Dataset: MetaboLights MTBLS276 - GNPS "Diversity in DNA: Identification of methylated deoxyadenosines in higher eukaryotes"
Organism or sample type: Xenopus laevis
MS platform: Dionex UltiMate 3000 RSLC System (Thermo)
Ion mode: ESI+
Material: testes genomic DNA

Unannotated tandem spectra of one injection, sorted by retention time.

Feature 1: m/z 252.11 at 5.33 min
mz,intensity
104.0705,100
132.1017,21
136.0615,23
146.0810,26
148.0774,35
162.9480,30
178.0384,38
182.0311,31
193.0855,32
204.1033,35
206.0333,86
210.0262,44
210.9692,32
211.9770,42

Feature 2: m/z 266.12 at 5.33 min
mz,intensity
91.0541,26
164.0495,100
174.1126,12
178.0384,18
181.0762,22
182.0600,31
193.0770,12
200.0766,18
201.0810,14
206.0335,53
207.0186,43
219.0915,72
220.0751,20
249.1022,19

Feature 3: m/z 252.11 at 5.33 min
mz,intensity
104.0704,100
136.0616,24
146.0810,32
148.0771,42
162.9479,31
178.0383,44
182.0310,30
188.0232,19
193.0857,26
204.1036,33
206.0331,91
210.0260,66
210.9692,32
211.9760,35

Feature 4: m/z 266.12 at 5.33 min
mz,intensity
91.0541,30
136.1120,13
164.0496,100
174.1123,16
176.9718,12
178.0382,18
181.0756,16
182.0603,23
200.0765,20
201.0802,16
206.0333,66
207.0185,41
219.0917,63
220.0756,24

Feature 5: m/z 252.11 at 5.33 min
mz,intensity
104.0705,100
136.0619,24
146.0809,28
148.0773,49
162.9480,32
178.0386,42
182.0307,32
188.0231,19
193.0858,27
204.1039,38
206.0334,84
210.0262,57
210.9692,39
211.9771,34

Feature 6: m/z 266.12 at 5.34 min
mz,intensity
71.0492,14
91.0541,28
100.0755,13
164.0496,100
178.0379,17
181.0758,18
182.0601,27
200.0769,20
201.0800,18
206.0336,69
207.0186,46
219.0916,59
220.0753,23
249.1026,16

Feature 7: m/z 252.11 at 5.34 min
mz,intensity
104.0705,100
136.0616,32
146.0810,35
148.0773,47
162.9479,26
178.0386,37
182.0314,36
188.0230,19
193.0855,22
204.1036,46
206.0331,88
210.0263,67
210.9687,35
211.9771,45

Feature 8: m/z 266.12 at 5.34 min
mz,intensity
71.0492,12
91.0541,28
100.0757,12
164.0495,100
178.0387,16
181.0758,24
182.0600,24
200.0764,19
201.0801,17
206.0334,67
207.0188,42
219.0916,62
220.0753,22
249.1019,16

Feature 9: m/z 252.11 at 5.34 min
mz,intensity
59.0492,18
104.0705,100
136.0616,29
146.0811,29
148.0776,48
162.9484,26
178.0385,33
182.0313,31
193.0859,25
204.1043,37
206.0335,79
210.0261,50
210.9681,31
211.9762,40

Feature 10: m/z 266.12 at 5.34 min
mz,intensity
71.0491,11
91.0541,24
100.0755,10
164.0496,100
178.0386,19
181.0759,19
182.0600,24
200.0767,18
201.0807,14
206.0333,55
207.0185,36
219.0918,57
220.0757,18
249.1024,14

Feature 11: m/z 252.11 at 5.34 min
mz,intensity
104.0705,92
136.0618,23
146.0809,31
148.0772,43
162.9479,34
178.0384,43
180.9585,24
182.0314,22
193.0861,29
204.1035,40
206.0334,100
210.0266,53
210.9688,46
211.9774,46

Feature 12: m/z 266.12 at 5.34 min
mz,intensity
91.0541,20
104.0704,10
136.1124,12
164.0496,100
178.0385,16
181.0764,17
182.0600,23
200.0761,16
201.0807,17
206.0333,54
207.0187,40
219.0918,58
220.0751,21
249.1031,12

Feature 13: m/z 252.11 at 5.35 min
mz,intensity
59.0492,25
104.0705,100
136.0614,21
146.0812,28
148.0773,34
162.9481,25
178.0387,34
182.0310,30
193.0854,21
204.1038,27
206.0333,88
210.0267,48
210.9686,35
211.9774,35

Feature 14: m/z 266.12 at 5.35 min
mz,intensity
91.0541,21
144.0633,10
164.0495,100
178.0383,18
181.0760,20
182.0603,25
200.0764,21
201.0803,18
206.0334,61
207.0185,44
207.0372,11
219.0916,61
220.0753,23
224.0442,10

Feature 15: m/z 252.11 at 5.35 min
mz,intensity
104.0705,100
136.0615,24
146.0811,34
148.0773,42
162.9480,24
178.0381,39
180.9587,19
182.0315,37
193.0857,21
204.1031,45
206.0334,89
210.0262,55
210.9685,35
211.9775,37

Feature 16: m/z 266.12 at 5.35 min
mz,intensity
91.0540,14
100.0756,12
164.0495,100
178.0389,20
181.0760,19
182.0606,25
193.0752,10
200.0770,22
201.0800,16
206.0334,69
207.0186,45
219.0916,55
220.0759,19
249.1014,17

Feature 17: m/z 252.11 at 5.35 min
mz,intensity
59.0493,18
104.0706,100
136.0619,19
146.0810,32
148.0773,37
162.9479,24
178.0386,35
182.0313,35
193.0859,19
204.1041,34
206.0332,83
210.0260,61
210.9689,27
211.9769,39

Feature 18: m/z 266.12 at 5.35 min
mz,intensity
91.0542,10
100.0756,12
164.0496,100
178.0382,22
181.0763,19
182.0600,24
200.0766,20
201.0802,17
206.0336,62
207.0187,50
207.0369,11
219.0915,61
220.0759,24
249.1021,12

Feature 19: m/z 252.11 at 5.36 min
mz,intensity
103.0387,22
104.0705,100
136.0615,31
146.0813,32
148.0774,43
162.9481,33
178.0385,38
182.0314,38
193.0854,24
204.1036,36
206.0333,92
210.0262,53
210.9691,37
211.9774,43

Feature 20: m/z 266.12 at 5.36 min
mz,intensity
144.0631,10
164.0496,100
178.0386,16
181.0758,19
182.0601,25
200.0760,17
201.0803,16
206.0335,58
207.0184,42
207.0371,9
219.0918,49
220.0757,17
249.1023,15
266.1237,13

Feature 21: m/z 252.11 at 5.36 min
mz,intensity
59.0494,20
104.0705,100
146.0809,32
148.0773,37
162.9482,20
178.0387,30
182.0316,26
188.0225,26
193.0858,18
204.1038,34
206.0331,78
210.0261,44
210.9684,28
211.9767,31

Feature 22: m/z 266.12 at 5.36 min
mz,intensity
100.0756,10
144.0627,9
164.0495,100
178.0386,17
181.0758,18
182.0602,24
200.0764,16
201.0805,21
206.0334,61
207.0184,36
207.0371,12
219.0916,52
220.0754,19
249.1026,14

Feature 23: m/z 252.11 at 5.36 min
mz,intensity
59.0494,23
103.0390,26
104.0704,100
146.0810,36
148.0775,36
162.9477,28
178.0388,43
182.0314,32
193.0855,20
204.1038,38
206.0334,87
210.0264,52
210.9685,36
211.9770,45

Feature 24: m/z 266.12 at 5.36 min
mz,intensity
89.0597,11
144.0632,10
164.0495,100
178.0388,20
181.0762,21
182.0603,26
200.0765,21
201.0799,19
206.0335,64
207.0187,50
207.0370,12
219.0917,64
220.0751,22
249.1027,17

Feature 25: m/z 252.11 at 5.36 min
mz,intensity
59.0494,25
103.0388,28
104.0705,100
136.0615,32
146.0811,39
148.0773,42
162.9478,30
178.0385,38
182.0317,34
204.1031,40
206.0332,96
210.0257,58
210.9693,40
211.9769,44

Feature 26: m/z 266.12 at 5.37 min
mz,intensity
89.0595,11
100.0756,12
164.0495,100
178.0387,18
181.0760,21
182.0603,30
200.0767,15
201.0805,16
206.0334,60
207.0187,41
207.0367,10
219.0916,63
220.0755,23
249.1021,15

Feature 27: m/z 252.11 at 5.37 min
mz,intensity
59.0494,23
103.0391,26
104.0705,100
136.0615,24
146.0812,28
148.0775,37
162.9480,34
178.0388,34
182.0314,30
204.1031,36
206.0333,76
210.0262,49
210.9684,40
211.9776,40

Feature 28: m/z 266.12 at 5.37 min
mz,intensity
89.0595,12
100.0754,11
144.0631,11
164.0495,100
178.0389,18
181.0760,16
182.0598,20
200.0765,17
201.0802,18
206.0333,65
207.0188,35
219.0918,62
220.0756,18
249.1021,16

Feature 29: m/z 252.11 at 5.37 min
mz,intensity
59.0492,19
103.0388,22
104.0705,100
136.0616,21
146.0810,37
148.0772,47
162.9483,30
178.0380,30
182.0313,29
204.1038,38
206.0331,72
210.0262,53
210.9681,30
211.9770,33

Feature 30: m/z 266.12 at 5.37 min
mz,intensity
100.0756,12
144.0630,12
164.0495,100
178.0381,18
181.0765,19
182.0603,22
200.0762,19
201.0803,19
206.0334,73
207.0188,48
219.0917,64
219.9834,12
220.0758,23
249.1018,16

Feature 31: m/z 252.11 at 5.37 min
mz,intensity
59.0493,24
104.0705,100
136.0619,24
146.0809,33
148.0772,41
162.9478,31
178.0387,33
182.0310,37
204.1036,44
206.0333,94
210.0264,68
210.9691,37
211.9764,40
233.1318,24

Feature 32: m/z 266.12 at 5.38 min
mz,intensity
100.0756,13
164.0495,100
178.0385,22
181.0758,16
182.0601,20
200.0766,19
201.0803,19
206.0333,65
207.0187,42
207.0370,11
219.0918,57
220.0748,19
224.0435,11
249.1016,14

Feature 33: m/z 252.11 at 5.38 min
mz,intensity
59.0492,17
103.0389,18
104.0705,100
146.0812,28
148.0773,32
162.9478,28
178.0388,37
182.0312,30
204.1036,31
206.0334,76
210.0263,60
210.9688,31
211.9770,34
233.1320,19

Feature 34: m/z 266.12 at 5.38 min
mz,intensity
100.0756,11
164.0495,100
178.0385,21
181.0759,20
182.0602,28
200.0768,16
201.0799,16
206.0335,70
207.0188,44
207.0370,10
219.0916,62
219.9830,10
220.0753,24
249.1027,19

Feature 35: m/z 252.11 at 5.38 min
mz,intensity
89.0596,22
103.0390,27
104.0705,95
146.0814,40
148.0774,43
162.9480,28
178.0387,38
182.0315,33
193.0860,21
204.1040,49
206.0334,100
210.0263,49
210.9681,32
211.9769,50

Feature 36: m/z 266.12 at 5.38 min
mz,intensity
89.0597,10
164.0496,100
178.0384,18
181.0759,20
182.0602,28
193.0756,10
200.0768,16
201.0800,19
206.0334,69
207.0187,42
219.0917,62
220.0755,18
224.0446,11
249.1024,18

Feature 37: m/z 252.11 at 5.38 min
mz,intensity
104.0705,93
132.1017,19
136.0619,22
146.0807,36
148.0775,43
162.9483,31
178.0384,34
182.0311,31
193.0860,19
204.1033,39
206.0333,100
210.0263,63
210.9688,30
211.9770,44

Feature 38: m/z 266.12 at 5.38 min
mz,intensity
100.0756,10
144.0625,11
164.0495,100
178.0385,19
181.0757,17
182.0599,24
200.0765,19
201.0803,19
206.0334,64
207.0188,41
207.0371,10
219.0916,63
220.0758,24
249.1016,14

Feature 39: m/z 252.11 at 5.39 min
mz,intensity
59.0495,22
89.0595,19
104.0705,100
136.0618,23
146.0811,33
148.0776,42
162.9488,28
178.0385,34
182.0313,38
204.1041,31
206.0333,84
210.0262,64
210.9680,35
211.9767,37

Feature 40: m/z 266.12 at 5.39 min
mz,intensity
89.0597,10
144.0637,14
164.0495,100
178.0386,20
181.0760,16
182.0602,28
200.0765,15
201.0807,18
206.0333,64
207.0189,46
207.0372,12
219.0917,65
220.0753,15
249.1030,15

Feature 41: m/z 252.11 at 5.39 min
mz,intensity
59.0492,18
104.0705,100
136.0621,23
146.0807,34
148.0773,42
162.9475,28
178.0384,45
182.0316,37
193.0852,22
204.1037,32
206.0332,85
210.0263,57
210.9683,35
211.9760,47

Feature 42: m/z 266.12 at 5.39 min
mz,intensity
144.0628,11
164.0496,100
178.0387,19
181.0759,18
182.0601,25
200.0765,22
201.0801,16
206.0333,64
207.0189,48
207.0371,11
219.0917,58
220.0760,23
224.0438,11
249.1025,14

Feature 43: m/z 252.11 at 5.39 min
mz,intensity
59.0494,20
104.0706,100
136.0615,20
146.0809,32
148.0774,38
162.9480,24
178.0387,30
182.0309,36
188.0231,18
204.1035,38
206.0334,75
210.0262,60
210.9691,38
211.9768,46

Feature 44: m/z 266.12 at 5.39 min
mz,intensity
100.0757,9
144.0627,10
164.0495,100
178.0383,18
181.0760,17
182.0602,25
200.0766,19
201.0790,12
206.0334,62
207.0188,36
219.0917,60
219.9836,12
220.0754,14
249.1018,13

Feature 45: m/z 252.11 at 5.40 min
mz,intensity
59.0494,21
104.0705,100
136.0617,27
146.0809,35
148.0772,38
162.9476,28
178.0385,34
182.0314,33
204.1034,45
206.0333,79
210.0267,50
210.9685,33
211.9773,39
233.1305,22

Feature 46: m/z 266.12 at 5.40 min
mz,intensity
89.0598,10
100.0756,12
164.0495,100
178.0388,21
181.0757,16
182.0602,25
200.0766,20
201.0809,19
206.0334,68
207.0187,36
219.0916,59
219.9833,9
220.0756,18
249.1015,17

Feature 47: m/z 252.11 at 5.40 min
mz,intensity
59.0492,20
104.0705,100
132.1018,20
146.0807,35
148.0774,37
162.9477,26
178.0382,34
182.0312,31
188.0224,19
204.1037,36
206.0335,90
210.0260,63
210.9683,33
211.9774,45

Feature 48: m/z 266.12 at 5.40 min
mz,intensity
89.0594,10
144.0629,12
164.0495,100
178.0384,19
181.0755,22
182.0603,25
200.0769,21
201.0796,16
206.0334,64
207.0187,43
207.0370,10
219.0919,60
220.0757,23
249.1024,15

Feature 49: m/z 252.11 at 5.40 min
mz,intensity
59.0492,20
104.0705,100
132.1015,28
136.0616,27
146.0807,40
148.0772,46
162.9480,33
178.0385,45
182.0317,45
204.1034,40
206.0332,100
210.0263,68
210.9688,36
211.9773,42

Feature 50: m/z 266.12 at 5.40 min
mz,intensity
100.0754,10
122.0809,10
164.0495,100
178.0383,16
181.0761,18
182.0603,26
200.0767,17
201.0802,18
206.0334,58
207.0188,45
207.0373,13
219.0917,60
220.0755,21
249.1024,16

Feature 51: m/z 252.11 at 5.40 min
mz,intensity
104.0705,100
132.1018,18
136.0618,26
146.0809,44
148.0774,44
162.9483,25
178.0385,31
182.0314,36
193.0855,24
204.1038,36
206.0332,88
210.0261,72
210.9688,37
211.9767,40

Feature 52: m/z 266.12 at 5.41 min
mz,intensity
100.0759,11
144.0628,12
164.0496,100
178.0383,24
181.0758,20
182.0606,26
200.0770,20
201.0798,16
206.0334,65
207.0189,37
207.0368,9
219.0917,56
220.0752,16
249.1017,16

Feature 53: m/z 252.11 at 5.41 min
mz,intensity
59.0495,19
104.0705,100
132.1019,15
136.0617,24
146.0814,26
148.0773,38
162.9480,22
178.0382,35
182.0312,32
204.1034,38
206.0336,74
210.0263,54
210.9687,30
211.9769,33

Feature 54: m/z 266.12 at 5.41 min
mz,intensity
100.0756,10
122.0815,10
144.0630,11
164.0495,100
178.0383,21
181.0757,16
182.0603,28
200.0766,16
201.0799,17
206.0334,71
207.0188,42
219.0917,60
220.0753,19
249.1015,16

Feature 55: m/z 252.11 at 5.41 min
mz,intensity
59.0492,14
104.0705,100
136.0616,17
146.0811,37
148.0773,35
162.9478,23
178.0385,26
182.0314,35
204.1035,34
206.0332,76
210.0266,64
210.9689,33
211.9768,40
233.1294,20

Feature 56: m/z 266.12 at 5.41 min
mz,intensity
100.0758,12
144.0630,12
164.0496,100
178.0382,21
181.0757,18
182.0605,25
200.0767,19
201.0801,17
206.0334,67
207.0188,38
207.0372,11
219.0917,58
220.0758,21
249.1022,15

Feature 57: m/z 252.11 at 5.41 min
mz,intensity
104.0705,100
136.0616,18
146.0809,34
148.0775,46
162.9480,31
178.0388,41
182.0314,40
188.0233,20
193.0861,16
204.1038,40
206.0334,79
210.0262,65
210.9681,29
211.9768,42

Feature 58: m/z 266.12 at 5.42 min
mz,intensity
122.0812,13
164.0495,100
178.0387,22
181.0757,17
182.0604,31
200.0767,20
201.0804,19
206.0334,92
207.0186,42
207.0371,13
219.0918,65
220.0751,23
224.0441,12
249.1011,15

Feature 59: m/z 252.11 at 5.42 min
mz,intensity
59.0493,22
104.0705,100
136.0619,25
146.0807,36
148.0772,49
162.9487,24
178.0387,44
182.0312,32
193.0866,26
204.1039,35
206.0332,81
210.0262,49
210.9690,39
211.9767,44

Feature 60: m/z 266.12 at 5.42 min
mz,intensity
100.0756,12
122.0809,14
164.0495,100
178.0383,19
181.0763,20
182.0602,27
200.0763,20
201.0796,16
206.0334,64
207.0187,41
207.0373,15
219.0916,62
220.0753,19
249.1024,12

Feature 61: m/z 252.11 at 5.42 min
mz,intensity
59.0493,29
104.0705,100
136.0618,24
146.0809,30
148.0773,43
162.9479,30
178.0385,38
182.0320,34
188.0224,24
204.1038,40
206.0334,70
210.0262,45
210.9689,28
211.9768,43

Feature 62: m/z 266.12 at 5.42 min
mz,intensity
89.0596,13
122.0810,13
164.0495,100
178.0386,16
181.0764,20
182.0601,26
200.0767,19
201.0801,16
206.0335,78
207.0188,39
219.0917,57
219.9839,12
220.0758,24
249.1026,15

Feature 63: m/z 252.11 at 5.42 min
mz,intensity
59.0492,19
104.0705,100
132.1016,19
136.0617,19
146.0810,46
148.0774,41
162.9481,25
178.0380,37
182.0315,34
204.1033,34
206.0334,77
210.0260,61
210.9679,37
211.9768,48

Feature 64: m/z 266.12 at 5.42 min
mz,intensity
122.0812,13
144.0630,13
164.0495,100
178.0383,26
181.0765,19
182.0604,29
200.0768,22
201.0801,21
206.0334,65
207.0188,40
207.0374,13
219.0917,67
220.0753,18
249.1029,14

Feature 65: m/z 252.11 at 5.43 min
mz,intensity
104.0705,100
136.0613,23
146.0809,26
148.0772,44
162.9482,23
178.0388,32
180.9588,15
182.0311,28
193.0861,15
204.1031,34
206.0333,83
210.0262,51
210.9690,27
211.9765,30

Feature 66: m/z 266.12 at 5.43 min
mz,intensity
122.0812,11
144.0633,11
164.0495,100
178.0383,25
181.0763,21
182.0602,27
200.0767,19
201.0795,17
206.0335,73
207.0188,41
219.0918,62
220.0758,21
224.0443,11
249.1018,16

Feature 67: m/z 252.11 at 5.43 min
mz,intensity
104.0705,100
136.0613,25
146.0808,26
148.0775,37
162.9479,27
178.0387,35
182.0309,38
188.0233,17
193.0856,22
204.1033,37
206.0334,65
210.0262,63
210.9682,30
211.9763,32

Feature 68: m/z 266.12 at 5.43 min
mz,intensity
144.0634,14
164.0496,100
178.0382,25
181.0763,22
182.0601,34
200.0766,24
201.0802,20
206.0334,87
207.0188,42
207.0373,14
219.0916,72
219.9828,13
220.0759,24
249.1020,15

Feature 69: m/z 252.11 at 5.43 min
mz,intensity
104.0705,100
136.0621,22
146.0811,32
148.0773,37
162.9474,25
178.0384,39
182.0311,40
188.0232,17
193.0851,22
204.1037,32
206.0333,84
210.0261,57
210.9681,28
211.9772,36

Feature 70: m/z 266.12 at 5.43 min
mz,intensity
144.0630,15
164.0495,100
178.0386,21
181.0763,19
182.0602,26
200.0764,23
201.0803,17
206.0334,75
207.0188,39
219.0915,56
220.0754,21
224.0438,13
249.1019,18
266.1238,16

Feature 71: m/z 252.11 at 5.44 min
mz,intensity
59.0494,21
104.0705,100
136.0616,18
146.0812,35
148.0775,36
162.9480,27
178.0383,37
182.0313,33
193.0858,19
204.1041,42
206.0334,81
210.0265,55
210.9688,31
211.9771,43

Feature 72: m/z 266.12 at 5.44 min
mz,intensity
89.0596,13
104.0704,10
164.0495,100
178.0387,17
181.0757,17
182.0601,22
200.0765,18
201.0803,16
203.0234,12
206.0334,60
207.0189,40
219.0917,59
220.0756,22
249.1032,14

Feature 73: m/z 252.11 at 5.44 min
mz,intensity
104.0705,100
136.0611,20
146.0813,27
148.0773,36
162.9478,27
178.0387,37
182.0311,31
193.0855,22
204.1036,37
206.0335,80
210.0261,50
210.9689,32
211.9767,51
233.1304,20

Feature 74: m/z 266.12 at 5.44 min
mz,intensity
100.0758,12
144.0627,11
164.0495,100
178.0385,19
181.0763,20
182.0606,20
200.0767,17
201.0805,16
203.0222,11
206.0334,75
207.0188,38
219.0918,59
220.0761,21
249.1019,13

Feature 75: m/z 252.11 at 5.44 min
mz,intensity
59.0492,20
104.0705,100
136.0621,23
146.0811,35
148.0774,33
162.9480,23
178.0388,33
182.0312,32
193.0856,23
204.1035,32
206.0333,85
210.0263,55
210.9684,33
211.9768,39

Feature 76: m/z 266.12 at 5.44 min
mz,intensity
144.0628,15
164.0495,100
178.0383,24
181.0759,18
182.0601,27
200.0765,18
201.0801,15
203.0220,13
206.0333,70
207.0187,42
207.0371,13
219.0918,59
220.0758,23
249.1025,14

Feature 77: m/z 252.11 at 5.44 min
mz,intensity
59.0492,20
104.0705,100
146.0810,41
148.0769,40
162.9479,31
178.0389,27
182.0311,35
193.0861,23
204.1040,36
206.0334,97
210.0263,67
210.9687,36
211.9767,48
233.1304,20

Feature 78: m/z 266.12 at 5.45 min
mz,intensity
100.0756,10
144.0629,13
164.0496,100
178.0383,18
181.0759,18
182.0603,23
200.0767,16
201.0801,15
203.0227,11
206.0333,60
207.0187,32
207.0372,11
219.0917,50
220.0759,16

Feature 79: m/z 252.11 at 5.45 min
mz,intensity
104.0705,100
136.0615,22
146.0812,31
148.0774,35
162.9478,25
178.0388,33
182.0312,34
193.0858,16
204.1032,40
206.0333,75
210.0261,61
210.9685,32
211.9765,35
233.1306,17

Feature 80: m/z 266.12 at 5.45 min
mz,intensity
100.0758,13
144.0626,12
164.0495,100
178.0384,25
181.0763,19
182.0605,28
200.0767,21
201.0801,19
203.0226,14
206.0335,70
207.0187,34
207.0373,14
219.0916,55
220.0755,21

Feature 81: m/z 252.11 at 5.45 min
mz,intensity
104.0706,100
136.0616,25
146.0811,25
148.0773,40
162.9480,21
178.0384,33
182.0311,34
193.0860,20
204.1037,37
206.0333,75
210.0265,68
210.9681,29
211.9772,33
233.1306,18

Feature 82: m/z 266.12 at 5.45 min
mz,intensity
100.0757,12
164.0496,100
178.0386,22
181.0760,18
182.0602,23
200.0768,18
201.0804,15
203.0225,13
206.0335,73
207.0189,34
219.0920,57
220.0756,19
224.0441,13
249.1013,17

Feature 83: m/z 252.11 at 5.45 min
mz,intensity
59.0494,20
104.0705,100
146.0811,19
148.0772,35
162.9484,25
178.0390,33
182.0315,32
193.0858,19
204.1036,45
206.0335,78
210.0263,57
210.9691,33
211.9771,33
233.1315,21

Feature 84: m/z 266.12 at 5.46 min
mz,intensity
164.0495,100
178.0385,19
181.0756,14
182.0600,26
200.0768,16
201.0800,13
203.0235,11
206.0335,63
207.0188,39
207.0374,11
219.0918,57
219.9841,13
220.0756,19
249.1028,14

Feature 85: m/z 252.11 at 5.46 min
mz,intensity
59.0494,25
104.0705,100
132.1020,23
136.0621,29
146.0809,38
148.0776,49
162.9482,25
178.0390,39
182.0313,44
204.1029,43
206.0332,80
210.0262,55
210.9693,39
211.9773,47

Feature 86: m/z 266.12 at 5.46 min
mz,intensity
144.0632,14
164.0495,100
178.0384,22
181.0762,21
182.0600,32
200.0768,17
201.0803,19
203.0223,14
206.0334,66
207.0188,40
207.0372,11
219.0918,56
220.0755,20
249.1015,13

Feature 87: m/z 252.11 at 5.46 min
mz,intensity
59.0492,15
104.0705,100
136.0616,17
146.0814,26
148.0771,32
162.9479,19
178.0384,33
182.0316,26
188.0233,15
204.1034,34
206.0332,55
210.0265,50
210.9684,29
211.9769,33

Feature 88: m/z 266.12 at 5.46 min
mz,intensity
100.0756,16
164.0496,100
178.0384,21
181.0761,20
182.0602,30
200.0766,20
201.0802,18
203.0222,14
206.0334,84
207.0188,37
207.0374,15
219.0917,68
220.0758,27
249.1012,17

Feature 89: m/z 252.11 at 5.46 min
mz,intensity
59.0492,18
104.0705,100
136.0619,21
146.0812,30
148.0771,36
162.9488,23
178.0389,34
182.0315,28
204.1039,36
206.0332,73
210.0263,56
210.9684,31
211.9765,33
233.1304,17

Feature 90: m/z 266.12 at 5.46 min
mz,intensity
144.0629,14
164.0496,100
178.0388,28
181.0764,17
182.0601,26
200.0767,21
201.0797,21
203.0231,12
206.0335,75
207.0188,34
207.0373,15
219.0919,59
220.0755,22
249.1019,15

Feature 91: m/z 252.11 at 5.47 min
mz,intensity
104.0705,100
136.0615,25
146.0806,32
148.0773,33
162.9479,24
178.0386,37
182.0315,37
188.0231,16
204.1042,37
206.0334,81
210.0262,58
210.9686,31
211.9769,37
233.1302,18
